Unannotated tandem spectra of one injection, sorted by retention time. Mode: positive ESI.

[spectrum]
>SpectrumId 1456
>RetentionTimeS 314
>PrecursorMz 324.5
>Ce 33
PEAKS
100.0,24 112.9,8 207.3,4 220.2,4 221.2,12
222.2,4 235.3,4 239.3,5 244.3,7 258.3,5
259.4,5 261.3,8 262.4,6 278.4,4 280.3,8
286.2,8 287.3,19 288.3,21 304.3,4 305.3,37
306.4,100 307.4,13

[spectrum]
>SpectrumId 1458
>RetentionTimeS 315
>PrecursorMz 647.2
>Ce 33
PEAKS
305.4,2 306.4,3 323.4,52 324.4,100 325.5,3

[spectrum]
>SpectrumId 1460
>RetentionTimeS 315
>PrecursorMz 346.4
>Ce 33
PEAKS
191.2,19 194.4,20 197.1,14 199.2,12 211.3,23
219.1,14 247.3,12 261.1,31 264.0,30 273.6,32
284.2,13 285.4,16 286.4,15 289.2,23 291.4,13
299.5,18 310.1,14 313.5,26 327.5,100 328.6,27
329.5,57 338.1,25

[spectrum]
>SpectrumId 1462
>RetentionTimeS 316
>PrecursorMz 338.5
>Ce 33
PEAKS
120.9,3 135.1,5 149.1,6 163.2,7 170.1,3
177.1,5 184.2,4 191.3,4 198.2,4 205.2,4
212.1,7 226.3,8 233.2,3 240.3,8 254.2,8
268.3,7 282.4,4 303.4,81 304.3,10 320.9,11
321.5,100 322.5,12

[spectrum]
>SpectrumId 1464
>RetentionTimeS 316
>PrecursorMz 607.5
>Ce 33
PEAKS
328.6,1 473.5,1 515.3,2 547.6,100 548.5,35
575.5,6 576.5,3 579.5,3

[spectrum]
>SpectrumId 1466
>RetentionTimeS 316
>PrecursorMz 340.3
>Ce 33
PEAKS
137.2,2 149.1,2 177.2,5 195.0,2 199.2,2
203.1,6 213.2,2 221.3,2 227.3,2 229.3,3
241.3,2 243.3,8 255.4,3 261.2,22 269.4,9
283.3,2 287.3,38 304.4,45 305.5,6 312.4,4
322.2,100 323.4,6

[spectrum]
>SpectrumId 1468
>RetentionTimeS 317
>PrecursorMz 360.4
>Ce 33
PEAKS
132.9,3 163.3,5 205.2,4 219.1,5 222.2,4
293.3,5 297.2,36 301.3,100 302.4,18 311.3,7
315.3,10 317.2,7 323.4,6 325.2,6 326.7,6
327.4,14 328.6,5 339.8,5 341.5,57 342.4,33
343.2,60 344.5,3

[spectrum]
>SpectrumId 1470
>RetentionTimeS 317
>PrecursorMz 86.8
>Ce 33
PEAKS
86.1,10 86.9,100

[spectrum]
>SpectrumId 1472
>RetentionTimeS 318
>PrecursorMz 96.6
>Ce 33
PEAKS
95.9,100 96.9,20

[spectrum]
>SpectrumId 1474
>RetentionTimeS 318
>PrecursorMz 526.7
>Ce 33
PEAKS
244.3,1 255.3,2 270.3,100 271.4,13 283.2,87
284.4,14 288.4,3 298.4,3

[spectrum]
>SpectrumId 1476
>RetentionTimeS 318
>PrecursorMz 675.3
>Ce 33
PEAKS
303.4,5 321.6,8 335.2,3 338.4,100 377.3,2
391.4,2 393.5,2 418.4,2 511.4,2 512.7,1
517.5,1 563.6,1 582.3,1 607.3,1 616.7,1
629.4,2 642.5,1 643.4,3 655.9,2 656.7,4
657.8,5 658.8,2

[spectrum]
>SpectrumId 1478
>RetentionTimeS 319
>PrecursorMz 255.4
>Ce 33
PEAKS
130.0,100 131.2,7 156.1,13

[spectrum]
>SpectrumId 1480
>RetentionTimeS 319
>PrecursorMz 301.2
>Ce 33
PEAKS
170.9,7 189.0,3 241.3,1 245.1,100 246.2,11
255.2,2 282.5,1 283.2,4 284.3,2

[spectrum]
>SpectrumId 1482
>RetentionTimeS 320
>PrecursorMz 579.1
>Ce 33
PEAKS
301.2,100

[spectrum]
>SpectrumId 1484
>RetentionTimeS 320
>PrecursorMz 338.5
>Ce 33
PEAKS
135.0,4 142.2,3 149.2,5 156.1,2 163.1,4
170.1,3 177.2,3 184.2,3 191.3,2 198.1,4
205.1,2 212.3,5 226.2,6 240.2,6 247.4,2
254.2,7 268.3,5 282.3,5 303.3,65 304.3,10
321.3,100 322.4,12

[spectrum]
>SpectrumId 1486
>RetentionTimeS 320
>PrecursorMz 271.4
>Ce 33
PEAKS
94.9,11 109.0,12 119.0,17 121.0,12 123.0,9
133.1,16 135.1,13 147.1,35 149.1,24 159.0,19
161.1,29 163.1,24 173.1,25 175.1,35 177.2,16
187.1,28 189.2,18 201.1,52 215.1,100 229.2,30
243.3,10 253.1,9

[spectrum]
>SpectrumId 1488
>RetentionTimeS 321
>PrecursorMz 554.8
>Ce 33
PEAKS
244.4,2 270.3,93 271.3,14 283.4,33 284.5,5
288.4,2 298.3,45 299.5,8 311.3,100 312.4,17
316.5,1

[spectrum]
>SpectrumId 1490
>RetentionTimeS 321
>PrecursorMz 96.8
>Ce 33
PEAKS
95.9,100 96.9,42

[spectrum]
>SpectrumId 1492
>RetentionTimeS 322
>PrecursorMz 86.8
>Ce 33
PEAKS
55.0,1 56.9,1 69.0,1 86.9,100

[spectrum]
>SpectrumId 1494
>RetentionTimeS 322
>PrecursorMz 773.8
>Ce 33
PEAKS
491.5,100 492.4,19 493.4,2 495.5,17 496.6,3
519.4,10 520.4,2 523.5,39 524.5,10

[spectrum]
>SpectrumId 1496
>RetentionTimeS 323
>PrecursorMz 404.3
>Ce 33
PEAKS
369.5,4 387.3,100

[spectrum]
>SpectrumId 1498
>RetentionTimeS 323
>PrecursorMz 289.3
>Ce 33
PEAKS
123.1,3 132.9,2 135.1,3 147.2,2 149.1,2
161.1,3 163.1,2 175.2,2 179.1,2 187.2,2
189.0,2 191.2,4 201.2,4 205.2,2 215.2,6
219.1,2 229.1,3 231.2,17 233.3,2 243.3,2
245.3,6 271.2,100

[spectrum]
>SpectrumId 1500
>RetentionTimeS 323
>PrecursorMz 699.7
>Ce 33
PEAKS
347.2,2 365.3,6 421.3,3 537.4,100 538.4,27

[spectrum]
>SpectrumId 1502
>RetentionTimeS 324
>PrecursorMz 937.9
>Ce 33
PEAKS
347.4,1 405.2,3 497.5,7 498.6,2 519.6,8
520.6,2 659.6,100 660.6,25 681.6,100 682.5,28
775.7,11 776.7,4

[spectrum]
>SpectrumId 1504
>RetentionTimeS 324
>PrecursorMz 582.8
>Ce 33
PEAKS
270.4,2 272.5,1 298.4,100 299.5,18 311.4,86
312.5,16 316.6,2 339.5,2

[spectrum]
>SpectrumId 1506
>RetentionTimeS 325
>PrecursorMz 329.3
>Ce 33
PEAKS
273.1,2 285.0,2 296.4,1 311.3,100 312.3,18

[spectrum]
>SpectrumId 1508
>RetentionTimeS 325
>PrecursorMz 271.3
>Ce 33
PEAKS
95.0,12 109.0,12 119.1,18 121.0,14 123.2,12
133.1,17 135.1,13 145.1,11 147.0,36 149.2,24
159.2,24 161.0,36 163.1,25 173.1,32 175.2,23
177.2,15 187.1,35 189.1,20 201.1,55 215.2,100
229.1,38 243.2,11

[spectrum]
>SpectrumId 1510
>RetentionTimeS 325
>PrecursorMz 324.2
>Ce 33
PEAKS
99.8,28 113.0,9 221.2,14 225.3,7 243.3,8
262.5,7 267.2,7 271.2,7 277.1,11 278.2,8
280.3,11 286.5,7 287.4,26 288.4,18 291.1,26
292.1,16 293.4,8 305.5,73 306.5,100 307.4,31
308.2,15 310.2,8

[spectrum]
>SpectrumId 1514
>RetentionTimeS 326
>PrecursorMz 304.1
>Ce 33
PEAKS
110.9,2 199.1,19 271.4,3 272.4,1 285.2,3
286.1,4 286.8,100

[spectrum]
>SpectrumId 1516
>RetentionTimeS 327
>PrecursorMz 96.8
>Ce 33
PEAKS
95.9,100 96.9,29

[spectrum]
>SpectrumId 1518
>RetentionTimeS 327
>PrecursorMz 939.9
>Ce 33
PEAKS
347.2,2 405.3,2 406.5,1 497.6,5 498.6,3
519.4,6 520.4,4 521.4,1 659.5,64 660.6,56
661.6,12 662.6,2 681.6,100 682.6,93 683.6,20
684.7,3 775.8,8 776.8,12 777.8,3

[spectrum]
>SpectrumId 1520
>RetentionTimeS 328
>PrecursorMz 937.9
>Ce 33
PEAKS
347.3,1 405.3,3 497.5,4 498.6,1 519.5,6
520.6,2 659.6,55 660.6,15 681.5,100 682.5,27
775.7,9 776.7,4

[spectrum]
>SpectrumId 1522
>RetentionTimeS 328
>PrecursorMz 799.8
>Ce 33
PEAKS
519.5,95 520.7,29 521.6,100 522.5,28

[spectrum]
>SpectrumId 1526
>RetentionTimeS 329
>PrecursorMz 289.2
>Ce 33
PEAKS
108.9,3 123.1,3 133.1,5 135.2,5 147.1,4
149.1,3 161.0,5 163.1,3 165.2,3 175.2,3
177.1,3 179.2,4 187.2,3 201.1,4 203.3,4
205.2,4 215.2,9 229.2,4 231.3,21 233.2,4
245.3,11 271.3,100

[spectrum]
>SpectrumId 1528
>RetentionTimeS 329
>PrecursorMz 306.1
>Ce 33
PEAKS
111.1,2 119.0,2 123.1,4 133.1,2 147.1,3
149.2,2 159.2,2 179.2,6 201.3,2 203.1,2
205.2,9 215.2,17 217.2,2 219.2,2 229.2,3
231.4,8 233.2,25 261.2,4 271.3,57 287.4,6
288.5,19 289.4,100

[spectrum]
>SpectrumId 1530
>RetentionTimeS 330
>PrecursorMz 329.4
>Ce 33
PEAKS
106.1,2 136.2,3 183.3,2 193.0,4 199.2,4
204.0,2 216.2,3 252.9,4 257.2,3 269.4,9
272.8,3 282.3,29 283.2,7 284.4,3 293.2,6
296.3,2 297.1,6 310.4,28 311.4,100 312.5,24
314.1,3 314.8,4

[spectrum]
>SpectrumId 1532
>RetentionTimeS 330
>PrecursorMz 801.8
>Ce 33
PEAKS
519.4,58 520.5,96 521.4,84 522.5,100 523.5,19
524.6,2

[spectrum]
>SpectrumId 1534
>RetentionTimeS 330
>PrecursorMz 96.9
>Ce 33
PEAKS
95.9,100 96.9,23

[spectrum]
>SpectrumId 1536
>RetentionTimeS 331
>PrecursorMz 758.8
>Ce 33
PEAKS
266.9,31 298.9,24 373.4,15 429.1,24 430.2,15
436.4,18 443.3,17 455.8,20 476.7,21 478.5,75
491.4,56 496.6,100 501.6,34 502.6,92 503.7,36
517.6,17 570.3,14 576.8,18 676.8,28 695.8,25
726.7,23 741.6,18

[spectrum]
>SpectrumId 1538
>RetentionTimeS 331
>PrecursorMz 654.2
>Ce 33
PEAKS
637.5,100

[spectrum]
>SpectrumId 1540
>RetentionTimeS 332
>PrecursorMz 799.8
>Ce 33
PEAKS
519.5,100 520.5,23 521.5,99 522.6,20

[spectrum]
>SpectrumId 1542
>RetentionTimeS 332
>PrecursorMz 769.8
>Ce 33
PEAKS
491.4,100 492.6,21 519.5,39 520.5,9

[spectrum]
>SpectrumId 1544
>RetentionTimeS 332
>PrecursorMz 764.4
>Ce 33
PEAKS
307.4,4 309.5,2 333.3,2 335.4,6 337.5,2
461.4,1 475.6,2 487.7,1 489.6,1 493.6,4
501.5,2 511.7,2 515.7,2 567.7,16 585.6,100
729.7,4

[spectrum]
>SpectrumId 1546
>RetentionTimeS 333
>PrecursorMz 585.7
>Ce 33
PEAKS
231.2,5 309.5,5 333.4,4 335.4,6 337.4,7
355.5,5 447.4,4 461.5,7 475.5,22 476.6,7
487.7,9 489.7,4 493.6,47 494.6,16 501.5,7
511.5,21 512.6,7 515.5,7 529.6,7 549.5,6
567.6,100 568.7,25

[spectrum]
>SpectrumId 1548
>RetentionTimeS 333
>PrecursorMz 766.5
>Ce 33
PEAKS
307.2,4 309.4,2 333.4,1 335.4,5 336.5,2
337.5,2 461.5,1 475.6,2 476.6,1 493.6,3
494.5,1 501.5,1 511.5,1 515.6,1 567.7,14
568.7,8 585.6,100 586.6,51 587.6,1 729.5,5
730.6,4 747.4,1

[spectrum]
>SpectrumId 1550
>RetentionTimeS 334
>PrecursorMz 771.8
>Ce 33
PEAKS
491.5,73 492.4,100 493.4,18 494.4,2 519.6,26
520.5,41 521.6,7 522.7,1

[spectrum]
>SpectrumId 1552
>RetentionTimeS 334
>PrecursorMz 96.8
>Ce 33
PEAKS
95.8,100 97.0,21

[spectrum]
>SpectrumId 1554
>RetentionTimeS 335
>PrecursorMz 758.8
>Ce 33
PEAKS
249.0,11 251.2,6 265.1,9 266.4,6 267.1,17
281.1,100 282.2,12 282.9,6 298.8,26 325.1,10
341.3,47 358.9,11 415.2,14 429.2,16 481.4,10
496.6,20 503.0,56 504.1,14 519.7,7 677.7,6
722.6,6 739.9,6

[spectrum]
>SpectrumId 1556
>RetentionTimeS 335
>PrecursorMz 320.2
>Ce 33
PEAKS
285.4,1 303.1,100

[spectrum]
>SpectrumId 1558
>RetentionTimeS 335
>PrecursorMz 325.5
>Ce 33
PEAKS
137.2,9 149.2,21 163.0,9 177.1,8 186.2,8
193.4,7 198.2,13 221.3,8 228.6,7 246.3,16
257.1,40 261.5,8 269.2,26 274.9,11 278.6,23
287.4,9 288.3,14 293.0,12 306.3,89 307.2,100
308.2,22 310.4,8

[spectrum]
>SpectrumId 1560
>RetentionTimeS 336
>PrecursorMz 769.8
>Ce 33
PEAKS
491.5,100 492.6,21 519.4,41 520.5,12

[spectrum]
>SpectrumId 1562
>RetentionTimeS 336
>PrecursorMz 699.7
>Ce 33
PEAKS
264.4,3 269.1,4 339.6,3 357.4,37 365.2,2
375.1,5 385.4,2 411.5,4 421.5,1 429.4,100
430.6,2 518.7,2 601.0,2 601.7,1 645.8,1
680.8,7 681.6,15 682.7,1

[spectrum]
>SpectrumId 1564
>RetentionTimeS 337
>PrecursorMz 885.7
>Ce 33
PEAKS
283.1,3 547.4,34 548.4,8 575.5,2 579.6,3
605.5,2 607.4,100 608.5,14 857.9,16 858.9,4

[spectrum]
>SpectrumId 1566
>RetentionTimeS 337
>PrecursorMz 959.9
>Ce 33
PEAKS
405.3,1 519.5,8 520.5,2 617.7,2 681.5,100
682.5,28 797.7,6 798.8,2

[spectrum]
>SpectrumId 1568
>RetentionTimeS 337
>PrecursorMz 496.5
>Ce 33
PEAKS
184.1,33 185.1,1 478.4,100 479.6,13

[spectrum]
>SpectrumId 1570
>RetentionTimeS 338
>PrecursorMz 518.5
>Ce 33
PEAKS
459.4,100 460.3,22

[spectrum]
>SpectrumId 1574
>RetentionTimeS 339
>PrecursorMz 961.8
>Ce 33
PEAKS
405.3,1 519.5,5 520.5,2 681.6,100 682.6,39
683.6,10 684.5,2 797.8,6 798.8,3 799.9,1

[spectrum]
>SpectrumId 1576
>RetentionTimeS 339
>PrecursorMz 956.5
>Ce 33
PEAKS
333.3,2 335.3,5 337.4,2 475.6,1 503.5,2
521.7,3 529.7,1 539.6,2 543.6,2 557.6,1
595.7,15 596.8,5 613.7,100 614.7,33 739.6,1
757.5,9 758.6,2 775.1,1 775.8,1

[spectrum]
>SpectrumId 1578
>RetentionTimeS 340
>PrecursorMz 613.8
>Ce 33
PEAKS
241.2,4 261.3,4 333.4,7 335.4,11 337.5,9
355.4,5 383.4,5 475.6,4 489.6,10 503.6,21
515.6,6 517.7,5 521.6,37 522.7,11 529.7,6
539.6,21 540.6,8 543.5,6 557.5,7 577.7,9
595.6,100 596.6,26

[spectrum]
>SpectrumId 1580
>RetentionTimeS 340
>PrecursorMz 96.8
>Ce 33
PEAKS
95.8,100 96.9,20

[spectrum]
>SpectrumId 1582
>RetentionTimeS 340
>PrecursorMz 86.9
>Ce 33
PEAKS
69.0,1 86.8,100

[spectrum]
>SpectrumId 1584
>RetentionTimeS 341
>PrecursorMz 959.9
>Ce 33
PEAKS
347.2,1 405.4,2 519.5,7 520.5,2 681.6,100
682.7,25 797.7,6 798.8,3

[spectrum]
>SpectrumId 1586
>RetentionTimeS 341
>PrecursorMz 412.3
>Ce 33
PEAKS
283.1,7 339.0,100 395.0,2

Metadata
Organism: Nicotiana tabacum
Material: leaf
Strain: White Burley
Method: LC-MS positive ion mode, Thermo LTQ
Title: M-CMV infected Nicotiana tabacum
